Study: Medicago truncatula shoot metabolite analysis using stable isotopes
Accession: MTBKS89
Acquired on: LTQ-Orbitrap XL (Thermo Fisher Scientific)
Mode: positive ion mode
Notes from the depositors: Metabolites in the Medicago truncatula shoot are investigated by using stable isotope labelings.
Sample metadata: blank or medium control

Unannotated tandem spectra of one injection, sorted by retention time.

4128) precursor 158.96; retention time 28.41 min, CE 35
[91.01 = 9%, 96.93 = 100%, 100.87 = 3%, 107.05 = 4%, 113.02 = 7%, 114.09 = 3%, 115.01 = 20%, 116.97 = 8%, 118.01 = 11%, 128.90 = 8%, 130.98 = 5%, 138.25 = 5%]

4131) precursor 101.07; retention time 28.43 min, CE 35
[57.05 = 5%, 58.98 = 53%, 59.92 = 100%, 89.19 = 4%]

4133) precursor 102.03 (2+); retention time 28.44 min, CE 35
[81.53 = 100%, 90.42 = 35%]

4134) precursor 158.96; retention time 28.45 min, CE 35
[90.95 = 8%, 96.86 = 100%, 100.85 = 5%, 106.93 = 4%, 113.00 = 5%, 113.98 = 4%, 114.95 = 21%, 116.97 = 8%, 118.00 = 13%, 128.96 = 10%, 130.99 = 4%, 138.19 = 6%]

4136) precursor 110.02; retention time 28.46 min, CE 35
[89.59 = 100%, 98.41 = 35%]

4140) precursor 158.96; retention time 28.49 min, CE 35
[91.02 = 8%, 96.92 = 100%, 106.95 = 4%, 113.04 = 5%, 114.30 = 5%, 114.91 = 21%, 117.02 = 8%, 118.00 = 14%, 128.97 = 9%, 130.96 = 5%, 137.90 = 8%, 149.92 = 3%]

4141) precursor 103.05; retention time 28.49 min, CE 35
[59.96 = 82%, 81.82 = 100%, 90.70 = 71%]

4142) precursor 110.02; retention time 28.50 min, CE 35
[89.56 = 100%, 98.41 = 38%]

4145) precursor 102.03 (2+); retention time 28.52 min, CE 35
[81.53 = 100%, 90.42 = 57%]

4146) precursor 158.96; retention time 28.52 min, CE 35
[90.86 = 8%, 96.91 = 100%, 106.93 = 4%, 112.93 = 6%, 114.11 = 4%, 115.02 = 20%, 116.98 = 6%, 117.88 = 12%, 128.90 = 9%, 131.04 = 4%, 137.93 = 3%, 147.16 = 9%]

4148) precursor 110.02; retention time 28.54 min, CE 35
[89.54 = 100%, 98.42 = 38%]

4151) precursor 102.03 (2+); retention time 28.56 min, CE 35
[81.54 = 100%, 90.38 = 56%]

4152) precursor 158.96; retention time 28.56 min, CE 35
[90.89 = 10%, 96.84 = 100%, 106.92 = 3%, 113.03 = 5%, 114.15 = 3%, 114.90 = 21%, 116.93 = 7%, 117.91 = 12%, 128.94 = 12%, 130.96 = 5%, 138.01 = 5%, 146.92 = 3%]

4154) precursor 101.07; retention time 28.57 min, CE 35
[57.02 = 3%, 59.01 = 42%, 60.03 = 100%]

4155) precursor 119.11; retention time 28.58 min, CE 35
[59.98 = 15%, 69.00 = 52%, 90.81 = 33%, 98.36 = 84%, 99.09 = 7%, 105.08 = 4%, 107.19 = 47%, 108.01 = 4%, 109.97 = 100%, 115.93 = 9%, 116.79 = 4%, 118.84 = 37%]

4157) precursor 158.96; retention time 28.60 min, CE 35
[90.96 = 6%, 96.89 = 51%, 106.92 = 49%, 113.97 = 3%, 114.92 = 11%, 116.01 = 6%, 116.94 = 100%, 117.89 = 6%, 128.91 = 5%, 131.02 = 3%, 137.35 = 5%, 138.27 = 7%, 140.99 = 5%, 146.58 = 5%, 147.62 = 3%]

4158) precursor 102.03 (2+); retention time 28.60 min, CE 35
[59.93 = 100%, 81.78 = 81%, 82.50 = 3%, 90.68 = 45%, 110.99 = 5%]

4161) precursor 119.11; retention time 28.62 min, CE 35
[60.03 = 18%, 69.03 = 38%, 69.97 = 4%, 88.02 = 5%, 91.11 = 27%, 97.05 = 5%, 98.35 = 92%, 99.12 = 14%, 104.29 = 5%, 107.19 = 49%, 108.11 = 8%, 110.02 = 100%, 112.57 = 5%, 114.90 = 3%, 116.21 = 5%, 118.83 = 54%]

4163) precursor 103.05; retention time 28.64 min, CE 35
[81.52 = 100%, 90.38 = 38%]

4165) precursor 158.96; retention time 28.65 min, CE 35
[90.93 = 8%, 96.88 = 100%, 107.06 = 4%, 112.91 = 6%, 114.09 = 4%, 114.91 = 18%, 116.89 = 7%, 118.01 = 13%, 129.01 = 11%, 131.04 = 3%, 138.17 = 8%, 141.05 = 3%, 147.56 = 4%]

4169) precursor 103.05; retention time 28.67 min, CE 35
[81.53 = 100%, 90.32 = 34%]

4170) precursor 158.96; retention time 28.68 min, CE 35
[90.91 = 10%, 96.88 = 100%, 112.90 = 7%, 114.08 = 3%, 115.00 = 25%, 116.92 = 7%, 118.01 = 11%, 128.91 = 11%, 131.07 = 4%, 138.24 = 6%, 140.84 = 3%, 147.36 = 4%]

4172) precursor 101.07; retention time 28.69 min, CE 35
[57.05 = 4%, 58.98 = 56%, 59.94 = 100%, 83.01 = 3%, 89.39 = 4%]

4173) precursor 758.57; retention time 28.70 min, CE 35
[264.96 = 19%, 281.25 = 25%, 299.05 = 8%, 328.47 = 16%, 353.29 = 44%, 355.05 = 8%, 415.11 = 7%, 429.05 = 40%, 502.67 = 100%, 503.36 = 43%, 562.98 = 15%, 573.72 = 17%, 587.97 = 10%, 599.14 = 28%, 646.25 = 27%, 653.80 = 37%, 672.87 = 18%, 673.81 = 68%, 695.01 = 66%, 695.83 = 20%, 697.23 = 8%, 711.79 = 21%, 713.26 = 19%, 723.16 = 23%, 728.67 = 19%, 739.88 = 32%, 740.48 = 22%]

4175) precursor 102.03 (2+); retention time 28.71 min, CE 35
[81.51 = 100%, 90.40 = 51%]

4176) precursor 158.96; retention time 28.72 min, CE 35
[90.90 = 10%, 96.94 = 100%, 112.93 = 5%, 114.96 = 22%, 116.98 = 6%, 117.98 = 12%, 128.90 = 10%, 131.07 = 4%, 138.32 = 5%, 147.17 = 3%]

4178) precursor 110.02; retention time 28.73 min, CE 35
[89.56 = 100%, 98.40 = 59%]

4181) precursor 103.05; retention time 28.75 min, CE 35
[81.50 = 100%, 90.39 = 36%]

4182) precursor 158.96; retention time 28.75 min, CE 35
[90.92 = 10%, 96.99 = 100%, 100.90 = 3%, 106.96 = 5%, 112.90 = 6%, 114.21 = 5%, 114.96 = 18%, 116.97 = 7%, 117.97 = 12%, 128.97 = 11%, 130.96 = 5%, 138.17 = 7%, 147.31 = 5%, 149.74 = 3%]

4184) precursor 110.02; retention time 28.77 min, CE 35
[89.60 = 100%, 98.39 = 37%]
